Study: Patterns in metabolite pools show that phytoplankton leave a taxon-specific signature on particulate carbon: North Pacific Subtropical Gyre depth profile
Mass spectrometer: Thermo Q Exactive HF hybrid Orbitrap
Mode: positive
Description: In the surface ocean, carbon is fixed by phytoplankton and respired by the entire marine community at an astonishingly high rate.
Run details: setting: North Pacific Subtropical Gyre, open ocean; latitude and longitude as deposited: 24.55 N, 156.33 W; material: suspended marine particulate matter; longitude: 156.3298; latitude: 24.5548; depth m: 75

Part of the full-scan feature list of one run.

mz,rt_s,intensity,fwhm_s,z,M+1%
136.062,204,2.5e5,2,-,-
168.113,204,9.1e4,158,-,-
358.209,204,4.0e4,4,-,-
115.051,205,2.7e5,178,-,-
129.103,205,1.8e5,167,-,-
156.077,205,1.5e5,166,-,-
169.145,205,1.4e5,170,-,-
214.115,205,4.4e4,33,-,-
190.119,205,3.2e4,22,-,-
137.082,205,2.3e5,171,-,-
184.108,205,5.8e4,154,-,-
170.129,205,5.0e4,149,-,-
111.081,205,3.8e4,6,-,-
110.522,206,9.4e4,4,-,-
142.123,206,7.6e4,6,-,-
163.039,206,4.3e5,6,1,10
433.532,206,6.4e4,21,-,-
167.028,207,5.7e4,4,-,-
213.149,207,5.1e4,5,-,-
110.522,208,1.1e5,1,-,-
141.047,209,2.1e5,2,1,14
183.124,209,1.1e5,164,-,-
113.035,209,3.5e4,15,-,-
191.129,209,3.3e4,42,-,-
111.080,209,3.2e4,8,-,-
144.113,209,2.3e5,165,-,-
110.522,209,1.1e5,2,-,-
144.077,210,1.1e5,175,-,-
142.134,210,4.1e4,51,-,-
129.122,210,3.9e4,69,-,-
139.098,210,2.8e5,167,-,-
150.103,210,1.9e5,162,-,-
169.109,210,6.7e4,55,-,-
96.069,210,3.6e4,150,-,-
122.072,211,3.3e5,184,1,7
99.092,211,2.7e5,175,-,-
138.103,211,2.1e5,149,-,-
165.114,211,2.0e5,102,-,-
138.066,211,1.8e5,180,-,-
130.098,211,1.6e5,161,-,-
152.118,211,1.5e5,158,-,-
128.082,211,1.4e5,179,-,-
154.098,211,1.2e5,147,-,-
95.061,211,1.1e5,169,-,-
107.061,211,7.7e4,163,-,-
163.098,211,7.4e4,127,-,-
141.114,211,6.9e4,141,-,-
156.113,211,6.8e4,145,-,-
152.082,211,6.3e4,120,-,-
211.119,211,5.8e4,53,-,-
167.093,211,5.0e4,61,-,-
185.104,211,4.1e4,147,-,-
186.124,211,3.8e4,141,-,-
125.108,211,3.8e4,133,-,-
141.077,211,3.4e4,55,-,-
241.216,211,3.4e4,40,-,-
144.102,211,3.4e4,42,-,-
211.131,211,9.5e4,4,-,-
136.087,211,9.2e4,89,-,-
114.103,211,5.4e4,146,-,-
101.108,211,4.3e4,117,-,-
171.138,211,4.6e5,4,1,10
180.124,211,3.4e4,103,-,-
183.088,211,3.2e4,132,-,-
183.989,212,4.3e4,7,-,-
418.553,212,6.9e4,5,-,-
135.117,213,3.2e4,23,-,-
206.140,213,4.7e4,67,-,-
148.087,214,4.2e4,87,-,-
100.510,214,3.9e4,12,-,-
99.014,214,4.2e4,3,-,-
174.957,214,3.6e4,13,-,-
334.186,214,3.7e4,15,-,-
271.118,215,5.1e4,15,-,-
123.092,215,4.2e4,136,-,-
167.129,215,2.2e5,171,1,9
125.091,215,6.4e4,162,-,-
178.109,215,5.1e4,46,-,-
183.989,215,5.1e4,5,-,-
142.052,215,3.3e4,7,-,-
126.972,216,9.2e4,13,-,-
167.999,216,7.6e4,10,-,-
111.081,216,3.4e4,9,-,-
215.980,216,3.5e4,17,-,-
251.186,216,1.3e5,8,1,14
170.961,216,3.4e4,14,-,-
273.167,217,2.2e5,8,-,-
316.223,217,3.1e4,6,-,-
432.281,217,1.1e5,3,1,20
460.312,217,3.3e4,3,-,-
415.254,217,4.4e4,4,-,-
183.988,219,4.5e4,1,-,-
111.081,220,3.7e4,4,-,-
273.116,220,3.6e4,4,-,-
118.069,221,4.4e4,5,-,-
195.088,221,1.8e5,220,-,-
446.260,222,5.0e4,3,-,-
416.250,223,1.9e5,3,1,18
421.205,223,1.7e5,3,1,21
399.223,223,1.1e5,3,-,-
444.281,223,6.8e4,3,-,-
250.180,223,3.9e4,4,-,-
239.089,224,4.0e5,4,-,-
173.081,224,1.3e5,4,-,-
262.165,224,6.4e4,4,-,-
234.134,224,4.7e4,4,-,-
217.107,225,5.0e5,4,1,9
370.208,225,2.1e5,3,1,17
375.163,225,3.9e5,3,1,15
398.239,225,1.6e5,3,1,20
335.170,225,1.5e5,3,1,19
331.137,225,4.7e4,3,-,-
279.171,225,9.6e4,4,-,-
260.186,225,4.6e4,4,-,-
240.093,225,3.7e4,3,-,-
151.098,226,6.6e4,65,-,-
460.240,226,3.1e4,4,-,-
153.114,227,7.3e4,79,-,-
353.217,227,4.4e4,5,-,-
363.535,227,3.3e4,3,-,-
112.087,228,2.1e5,178,-,-
216.096,228,9.6e4,11,-,-
180.575,229,3.8e4,4,-,-
141.051,230,3.7e5,14,1,11
94.046,230,2.6e5,15,-,-
118.087,230,2.5e5,1,-,-
182.033,230,1.3e5,5,-,-
141.007,230,8.7e4,6,-,-
192.062,230,8.6e4,13,-,-
165.068,230,7.1e4,15,-,-
159.017,230,6.3e4,4,-,-
132.102,230,5.2e4,1,-,-
184.030,230,5.0e4,6,-,-
95.044,230,4.5e4,13,-,-
138.055,230,4.5e4,4,-,-
94.546,230,3.9e4,13,-,-
130.017,230,3.2e4,9,-,-
181.072,230,3.8e4,16,-,-
366.203,231,5.1e4,4,-,-
366.213,231,3.6e4,5,-,-
375.163,231,1.9e5,3,1,15
343.137,231,8.6e4,4,-,-
141.047,232,1.5e5,2,-,-
370.208,232,1.2e5,3,-,-
335.170,232,9.6e4,3,-,-
398.239,232,7.3e4,3,-,-
97.065,232,4.5e4,4,-,-
142.052,232,3.5e4,7,-,-
180.073,232,2.4e5,15,2,11
329.150,232,5.3e4,4,-,-
99.014,232,3.5e4,2,-,-
151.092,233,3.9e4,4,-,-
142.123,234,6.3e4,5,-,-
210.110,234,4.9e4,4,-,-
233.186,234,4.5e4,4,-,-
170.118,234,1.4e5,4,-,-
188.128,234,7.5e4,4,-,-
124.112,235,3.6e4,5,-,-
183.078,235,6.7e4,4,-,-
152.017,235,5.9e4,6,-,-
172.133,235,4.8e4,11,-,-
146.060,235,2.0e5,4,-,-
99.014,235,3.5e4,4,-,-
111.021,237,5.0e5,9,-,-
167.999,237,3.0e5,1,-,-
156.991,237,2.7e5,4,-,-
139.988,237,2.4e5,2,-,-
126.972,237,2.3e5,1,-,-
195.994,237,1.1e5,6,-,-
165.983,237,9.8e4,4,-,-
141.984,237,8.9e4,1,-,-
140.951,237,7.0e4,1,-,-
124.044,237,5.2e4,7,-,-
152.057,237,4.4e4,3,-,-
218.975,237,4.1e4,18,-,-
130.534,237,3.4e4,5,-,-
97.065,237,5.5e4,79,-,-
217.155,238,1.7e5,4,-,-
183.138,238,4.5e4,10,-,-
223.131,238,4.1e4,4,-,-
327.142,238,7.5e4,3,-,-
322.186,238,3.9e4,3,-,-
227.164,238,3.6e4,5,-,-
350.218,238,2.0e5,3,1,17
287.149,238,2.0e5,3,1,14
229.107,239,3.2e4,3,-,-
111.117,240,4.9e4,5,-,-
320.171,241,4.0e5,3,1,15
342.153,241,2.8e5,3,1,14
243.123,241,4.2e4,4,-,-
214.115,241,3.5e4,8,-,-
137.060,242,3.7e4,10,-,-
212.119,243,4.6e5,4,1,12
329.150,243,4.1e4,3,-,-
127.112,243,5.1e4,7,-,-
287.149,245,1.4e5,4,1,18
327.142,245,4.5e4,5,-,-
350.218,245,1.3e5,5,1,19
110.072,247,1.4e5,139,-,-
476.307,248,5.6e4,3,-,-
343.137,248,1.5e5,3,1,13
216.096,248,7.6e4,10,-,-
366.213,248,4.5e4,3,-,-
279.171,249,1.5e5,4,1,17
416.721,250,4.5e4,3,2,46
158.003,250,4.0e4,249,-,-
111.045,250,1.9e5,1,-,-
113.024,250,1.9e5,1,-,-
257.136,250,7.6e4,6,-,-
144.138,250,4.9e4,7,-,-
127.050,252,3.6e5,2,-,-
90.527,252,3.0e5,196,-,-
126.055,252,2.5e5,2,-,-
110.061,252,2.1e5,1,-,-
99.045,252,2.1e5,1,-,-
195.123,252,2.1e5,20,-,-
113.060,252,1.9e5,1,-,-
115.039,252,1.9e5,3,-,-
96.045,252,1.3e5,1,-,-
130.087,252,1.0e5,1,-,-
189.980,252,1.0e5,3,-,-
121.967,252,9.1e4,3,-,-
128.071,252,8.7e4,1,-,-
99.532,252,8.5e4,1,-,-
216.096,252,8.2e4,7,-,-
97.029,252,7.8e4,3,-,-
320.724,252,7.3e4,3,-,-
112.040,252,7.3e4,1,-,-
287.149,252,6.6e4,3,-,-
350.218,252,6.2e4,3,-,-
111.541,252,5.8e4,4,-,-
103.956,252,5.5e4,3,-,-
138.055,252,4.7e4,2,-,-
507.208,252,4.5e4,8,-,-
222.650,252,4.5e4,6,-,-
113.035,252,4.4e4,3,-,-
123.044,252,4.4e4,7,-,-
183.989,252,4.3e4,10,-,-
177.055,252,3.8e4,8,-,-
137.071,252,3.7e4,2,-,-
144.066,252,3.7e4,3,-,-
214.115,252,3.6e4,3,-,-
181.086,252,3.6e4,4,-,-
105.070,252,3.3e4,48,-,-
179.107,252,3.2e4,26,-,-
452.227,252,4.8e4,3,-,-
191.978,252,4.3e4,3,-,-
490.286,252,3.2e4,3,-,-
382.157,254,3.2e4,3,-,-
405.135,254,2.1e5,3,1,13
384.162,254,1.5e5,2,1,20
382.150,254,1.4e5,3,-,-
231.567,254,9.9e4,3,-,-
239.553,254,3.7e4,2,-,-
377.146,254,3.7e4,3,-,-
252.080,255,1.1e5,3,-,-
465.231,255,4.5e5,3,1,21
443.249,255,3.6e5,3,1,23
488.307,255,2.7e5,2,1,20
111.021,256,2.5e5,19,-,-
153.055,256,8.2e4,4,-,-
214.115,257,3.2e4,17,-,-
191.164,257,3.2e4,3,-,-
504.266,258,3.9e4,3,-,-
147.984,258,3.2e4,4,-,-
216.094,258,6.7e4,24,-,-
291.499,260,3.3e4,32,-,-
370.208,260,1.1e5,3,-,-
394.208,260,6.8e4,3,-,-
375.163,260,4.8e4,3,-,-
371.132,261,1.0e5,3,1,18
366.176,261,3.6e4,3,-,-
474.255,261,3.6e4,2,-,-
468.245,261,8.2e4,5,-,-
113.024,261,1.6e5,2,-,-
405.176,261,1.5e5,9,1,22
231.117,261,5.6e4,2,-,-
171.102,261,4.6e4,6,-,-
440.213,261,3.4e4,5,-,-
496.223,264,5.1e4,3,2,64
335.124,264,3.2e4,4,-,-
447.184,265,9.9e4,3,1,18
470.261,265,3.7e4,3,-,-
442.229,265,3.5e4,3,-,-
143.034,265,3.2e4,3,-,-
141.047,266,2.7e5,2,1,10
127.051,266,2.2e5,3,-,-
260.128,266,8.4e4,3,1,17
126.055,266,6.6e4,2,-,-
129.055,266,6.4e4,2,-,-
145.050,266,6.0e4,3,-,-
168.066,266,5.4e4,2,-,-
115.039,266,4.3e4,3,-,-
111.045,267,1.2e5,2,-,-
348.156,268,1.2e5,3,1,21
330.136,268,4.3e4,3,-,-
167.107,269,1.1e5,5,-,-
230.175,269,4.3e4,3,-,-
207.099,269,3.8e4,3,-,-
202.144,269,3.2e4,4,-,-
185.117,270,4.7e4,5,-,-
149.096,270,4.0e4,5,-,-
355.139,270,3.2e4,10,-,-
502.751,271,5.2e4,3,2,72
111.021,272,2.2e5,3,-,-
301.128,272,5.6e4,4,-,-
422.239,272,1.6e5,4,1,22
359.170,272,1.5e5,4,1,17
456.163,272,8.6e4,2,1,18
394.208,272,3.5e4,4,-,-
399.163,272,3.6e4,4,-,-
442.590,274,3.4e4,3,3,76
185.154,274,4.4e4,5,-,-
340.260,275,4.2e4,3,-,-
99.045,275,3.8e5,3,1,4
180.054,275,9.3e4,3,-,-
303.144,275,7.9e4,3,-,-
364.197,275,5.1e4,3,-,-
381.138,275,4.3e4,2,-,-
382.208,275,4.3e4,3,-,-
359.110,275,3.2e4,3,-,-
401.179,276,9.1e4,3,1,17
361.186,276,3.8e4,3,-,-
396.223,276,5.9e4,3,1,23
450.234,277,3.3e4,4,-,-
111.021,277,3.1e5,5,-,-
345.152,278,3.1e4,3,-,-
156.991,280,2.0e5,2,-,-
496.762,280,4.6e4,3,2,68
141.984,280,4.4e4,11,-,-
99.014,280,4.2e4,4,-,-
183.989,280,3.7e4,10,-,-
111.021,282,4.7e5,4,-,-
234.093,282,1.8e5,3,2,21
467.180,282,8.5e4,3,1,23
211.091,282,3.5e4,3,-,-
538.270,282,6.9e4,2,2,57
99.014,284,3.9e4,4,-,-
195.123,284,9.0e4,3,-,-
216.096,285,7.2e4,41,-,-
197.117,285,4.2e4,6,-,-
313.126,285,1.5e5,3,1,18
336.202,285,7.7e4,3,-,-
308.171,285,5.0e4,3,-,-
188.564,286,8.1e4,63,-,-
426.709,286,4.4e4,3,2,42
364.233,286,4.3e4,3,-,-
166.080,286,4.5e4,3,-,-
141.984,286,3.3e4,3,-,-
389.857,288,7.9e4,3,3,54
99.045,289,4.2e5,2,-,-
109.029,289,4.1e5,1,-,-
129.055,289,2.5e5,1,-,-
115.039,289,2.2e5,2,-,-
113.060,289,1.8e5,2,-,-
145.050,289,9.9e4,2,-,-
177.055,289,9.4e4,2,-,-
126.055,289,8.0e4,2,-,-
125.060,289,6.5e4,2,-,-
134.072,289,4.4e4,4,-,-
588.794,290,3.5e4,2,-,-
447.184,290,6.2e4,3,-,-
419.192,290,5.7e4,8,-,-
482.260,290,5.4e4,6,-,-
442.229,290,4.6e4,3,-,-
99.045,291,3.2e5,2,-,-
109.029,291,3.2e5,2,-,-
113.060,291,2.1e5,2,-,-
113.024,291,1.8e5,2,-,-
129.055,291,1.6e5,2,-,-
110.061,291,1.3e5,2,-,-
115.039,291,1.2e5,2,-,-
126.055,291,1.1e5,2,-,-
130.087,291,9.8e4,2,-,-
96.045,291,8.6e4,2,-,-
295.178,291,7.1e4,3,2,30
112.040,291,5.3e4,2,-,-
157.086,291,3.4e4,20,-,-
198.149,292,8.8e4,3,-,-
485.238,292,3.7e4,3,2,50
506.261,292,4.1e4,4,-,-
141.047,293,1.2e5,2,-,-
135.096,293,1.1e5,2,-,-
489.198,293,4.5e4,15,1,35
215.164,293,4.5e4,15,-,-
134.090,294,2.1e5,2,-,-
180.094,295,1.5e5,6,-,-
212.165,295,3.3e4,3,-,-
182.109,295,4.1e5,5,1,9
151.055,295,2.6e5,5,2,17
317.075,295,8.0e4,4,-,-
265.055,295,7.8e4,5,-,-
122.089,295,3.9e4,5,-,-
166.080,295,3.4e4,5,-,-
301.102,296,6.8e4,5,-,-
306.081,296,6.0e4,5,-,-
133.084,296,3.9e5,5,-,-
180.096,296,2.4e5,5,-,-
171.568,296,1.2e5,5,2,16
160.060,296,3.3e4,5,-,-
